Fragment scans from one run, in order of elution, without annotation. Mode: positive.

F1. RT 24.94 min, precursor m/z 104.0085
strong (>30%): 60.9580 97.0078 81.0144
medium (5-30%): 90.0195 99.0034 72.0091 60.0812

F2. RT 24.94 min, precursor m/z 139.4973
strong (>30%): 68.9524
medium (5-30%): 116.9720 56.9652 116.9651 86.9630 57.9351

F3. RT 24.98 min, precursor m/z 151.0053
strong (>30%): 68.9523 128.0194 100.0245 105.0035
medium (5-30%): 86.9929 146.0298 118.0350 82.0140 118.9839 110.0085 68.9824 123.0142
weak (<5%): 127.9893 86.9628

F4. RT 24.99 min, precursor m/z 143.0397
strong (>30%): 79.0180 120.0238 88.0233 56.9652
medium (5-30%): 70.0127 97.0078 78.9972
weak (<5%): 61.0074 60.9868

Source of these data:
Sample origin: Camellia sinensis
Acquired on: Thermo Q-Exactive Focus
Treatment: Kangzhuan brick tea
Factory: Sichuan Ya 'an Tea Factory Co. Ltd
Time: 1 years storage
Material: dark tea leaves
Data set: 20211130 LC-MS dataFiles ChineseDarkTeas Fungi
